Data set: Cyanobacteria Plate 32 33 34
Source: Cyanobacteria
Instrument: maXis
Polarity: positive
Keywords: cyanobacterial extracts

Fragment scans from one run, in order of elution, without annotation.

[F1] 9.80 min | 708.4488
mass:
160.075 173.131 216.142 217.143 218.138 219.143 219.175 493.313 494.313 495.310 519.330 520.329 521.332 704.493 705.591 708.447
INTENSITY:
21 24 234 151 97 37 43 353 166 41 206 81 41 30 29 1000

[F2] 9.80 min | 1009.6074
mass:
101.060 197.119 215.133 1007.559 1007.617 1009.607
INTENSITY:
24 39 64 31 35 1000

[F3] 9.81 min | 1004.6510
mass:
129.053 179.106 183.114 197.119 215.129 255.188 341.271 415.230 1002.631
INTENSITY:
250 239 239 445 1000 416 541 364 434

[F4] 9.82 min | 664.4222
mass:
155.067 216.141 217.144 218.139 219.143 243.127 246.160 298.145 301.206 337.154 447.260 449.288 450.290 451.293 451.373 452.286 475.304 476.308 477.306 604.421 662.455 664.422
INTENSITY:
13 133 91 89 21 14 14 19 20 19 20 448 87 42 21 16 348 102 34 14 16 1000

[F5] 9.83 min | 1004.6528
mass:
101.062 179.112 197.121 215.130 216.139 255.198 341.269 415.231 416.250 429.254 1004.650
INTENSITY:
629 352 446 1000 455 310 596 469 605 526 854

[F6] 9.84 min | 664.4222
mass:
111.046 139.070 216.142 217.145 218.139 219.138 233.198 449.289 450.293 451.298 475.218 475.303 476.308 477.306 664.423
INTENSITY:
20 12 111 61 85 25 11 363 99 24 15 234 63 25 1000

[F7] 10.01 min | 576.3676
mass:
216.140 361.233 362.237 387.248 388.253 495.297 573.377 576.368
INTENSITY:
87 231 148 152 61 54 46 1000

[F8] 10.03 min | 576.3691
mass:
150.125 216.141 218.134 218.156 249.108 361.236 362.237 387.252 388.251 576.369
INTENSITY:
66 115 40 27 43 344 85 167 97 1000

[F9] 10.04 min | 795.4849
mass:
184.888 413.254 793.486 795.485
INTENSITY:
54 78 56 1000

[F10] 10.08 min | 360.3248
mass:
359.239 360.234 360.324
INTENSITY:
62 109 1000

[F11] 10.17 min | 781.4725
mass:
393.304 437.215 473.291 655.320 777.510 779.358 781.474
INTENSITY:
68 68 71 65 51 74 1000

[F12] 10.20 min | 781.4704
mass:
393.298 655.326 777.489 778.475 779.508 781.472
INTENSITY:
57 56 53 124 58 1000

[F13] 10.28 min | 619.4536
mass:
145.099 159.122 225.119 235.132 277.142 313.177 331.200 345.209 495.284 540.004 601.449 619.462
INTENSITY:
438 273 281 409 455 269 273 426 1000 293 855 450

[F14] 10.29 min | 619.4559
mass:
111.041 111.078 136.086 157.107 165.118 169.084 235.128 237.114 345.204 346.261 393.954 473.314 601.446 602.444 619.456
INTENSITY:
340 340 335 335 513 482 875 456 482 461 550 340 691 681 1000

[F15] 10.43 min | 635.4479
mass:
240.087 295.194 421.323 509.317 616.348 633.419 635.450
INTENSITY:
40 70 52 49 52 60 1000

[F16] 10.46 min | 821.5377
mass:
173.122 421.327 422.329 695.405 819.576 821.537
INTENSITY:
37 150 81 60 50 1000

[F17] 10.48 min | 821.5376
mass:
421.325 422.334 818.584 819.553 821.537
INTENSITY:
152 152 50 69 1000

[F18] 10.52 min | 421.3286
mass:
149.023 419.304 421.328
INTENSITY:
30 19 1000

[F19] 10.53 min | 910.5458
mass:
344.177 378.290 555.243 556.235 910.546
INTENSITY:
44 32 41 28 1000

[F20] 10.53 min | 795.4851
mass:
201.112 792.485 793.494 795.484
INTENSITY:
45 92 47 1000

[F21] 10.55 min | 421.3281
mass:
149.024 158.992 254.100 421.327
INTENSITY:
13 13 25 1000

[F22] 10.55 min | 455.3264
mass:
175.015 176.019 193.026 315.163 413.187 413.262 414.273
INTENSITY:
1000 90 102 56 112 48 72

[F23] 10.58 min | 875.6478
mass:
337.152 361.231 421.328 422.331 423.339 477.308 478.312
INTENSITY:
106 44 1000 210 81 212 209

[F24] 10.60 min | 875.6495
mass:
337.152 421.251 421.329 422.332 423.338 477.309 478.317
INTENSITY:
68 45 1000 320 58 285 127

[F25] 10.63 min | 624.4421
mass:
261.183 349.235 495.293 496.296 621.434 621.502 622.039 622.346 622.435 624.446
INTENSITY:
27 23 55 38 1000 49 37 30 843 21

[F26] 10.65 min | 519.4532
mass:
98.986 239.140 337.157 383.261 477.309 478.314 480.343 495.324
INTENSITY:
87 54 111 65 1000 491 78 67

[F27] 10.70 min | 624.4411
mass:
495.290 496.298 621.433 622.437 624.439
INTENSITY:
71 40 1000 545 42

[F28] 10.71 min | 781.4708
mass:
381.264 382.268 421.330 422.331 581.374 645.342 781.475
INTENSITY:
49 62 54 58 72 60 1000

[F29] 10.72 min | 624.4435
mass:
495.294 496.299 621.435 622.024 622.439 624.438
INTENSITY:
71 25 1000 20 724 20

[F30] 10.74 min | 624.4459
mass:
495.295 621.437 622.440 624.443
INTENSITY:
49 1000 611 26

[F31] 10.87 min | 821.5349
mass:
201.115 421.325 421.391 422.335 453.281 495.297 535.266 549.334 550.333 695.399 696.392 819.527 821.535
INTENSITY:
7 71 8 21 10 9 10 10 8 40 14 90 1000

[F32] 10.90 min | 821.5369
mass:
349.235 421.327 422.332 495.295 535.272 549.340 550.340 621.425 695.394 696.395 818.582 819.408 819.534 821.537
INTENSITY:
7 26 19 17 10 10 8 5 12 14 5 5 75 1000

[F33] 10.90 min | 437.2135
mass:
435.343 437.214
INTENSITY:
203 1000

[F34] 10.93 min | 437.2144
mass:
80.099 252.873 435.343 437.215
INTENSITY:
46 34 266 1000

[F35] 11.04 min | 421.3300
mass:
251.040 332.578 421.330
INTENSITY:
40 23 1000

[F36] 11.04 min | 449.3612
mass:
381.262 449.361
INTENSITY:
42 1000

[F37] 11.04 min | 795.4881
mass:
111.044 129.054 158.966 201.113 327.256 329.157 455.235 795.489
INTENSITY:
101 73 59 96 72 81 71 1000

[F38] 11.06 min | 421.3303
mass:
419.308 421.330
INTENSITY:
33 1000

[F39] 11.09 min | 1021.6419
mass:
201.110 327.259 495.282 1021.641
INTENSITY:
62 48 52 1000

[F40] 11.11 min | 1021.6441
mass:
129.055 635.439 1019.602 1021.643
INTENSITY:
49 36 41 1000

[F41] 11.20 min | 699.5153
mass:
254.102 447.271 448.272 635.450 697.421 699.516
INTENSITY:
68 619 193 228 44 1000

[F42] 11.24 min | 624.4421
mass:
495.289 496.299 621.433 622.437 622.520 624.436
INTENSITY:
60 39 1000 658 32 41

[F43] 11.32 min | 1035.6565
mass:
909.495 1035.659
INTENSITY:
47 1000

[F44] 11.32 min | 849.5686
mass:
509.311 635.435 847.531 849.571
INTENSITY:
73 39 40 1000

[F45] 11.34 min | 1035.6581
mass:
129.052 1035.660
INTENSITY:
25 1000

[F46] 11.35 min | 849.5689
mass:
190.140 509.306 847.551 849.570
INTENSITY:
40 43 53 1000

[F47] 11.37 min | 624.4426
mass:
349.231 495.298 496.292 620.985 621.434 622.231 622.437
INTENSITY:
25 56 56 30 1000 21 770

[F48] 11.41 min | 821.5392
mass:
421.324 495.294 549.341 695.403 696.392 821.539
INTENSITY:
22 23 21 32 16 1000

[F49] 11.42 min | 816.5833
mass:
111.047 129.057 183.100 201.113 255.191 327.256 341.270 473.316 541.372 816.583
INTENSITY:
709 787 478 697 658 542 755 574 845 1000

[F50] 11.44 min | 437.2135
mass:
435.264 435.344 437.213
INTENSITY:
30 120 1000

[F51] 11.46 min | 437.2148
mass:
435.343 437.215
INTENSITY:
120 1000

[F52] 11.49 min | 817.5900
mass:
111.046 129.053 282.257 327.257 341.266 495.290 541.397 695.400 814.523 817.583
INTENSITY:
421 215 340 350 259 333 320 431 239 1000

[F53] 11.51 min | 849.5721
mass:
129.052 341.266 509.313 510.318 577.372 723.426 846.610 847.551 849.572
INTENSITY:
8 17 30 16 9 35 11 21 1000

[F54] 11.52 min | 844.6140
mass:
111.044 172.104 215.131 341.267 555.395 702.459 844.618
INTENSITY:
239 306 672 1000 343 325 970

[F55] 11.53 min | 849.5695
mass:
129.053 215.132 341.260 342.268 509.307 511.322 577.366 723.428 724.428 845.615 847.556 849.570
INTENSITY:
12 5 7 10 28 7 7 23 6 7 9 1000

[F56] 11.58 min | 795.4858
mass:
795.486
INTENSITY:
1000

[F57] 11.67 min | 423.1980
mass:
273.142 385.286 421.327 421.400 423.199
INTENSITY:
47 79 669 38 1000

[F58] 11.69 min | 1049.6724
mass:
1049.669
INTENSITY:
1000

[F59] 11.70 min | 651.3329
mass:
254.098 649.461 651.334
INTENSITY:
84 816 1000

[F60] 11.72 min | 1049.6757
mass:
923.531 1049.678
INTENSITY:
28 1000

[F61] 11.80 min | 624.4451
mass:
273.142 495.289 496.295 621.434 621.577 622.439 624.443
INTENSITY:
31 70 55 1000 21 647 28

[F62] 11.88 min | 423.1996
mass:
172.105 421.329 423.198
INTENSITY:
40 691 1000

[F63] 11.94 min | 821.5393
mass:
486.203 495.293 549.343 695.394 696.403 821.538
INTENSITY:
22 41 29 22 35 1000
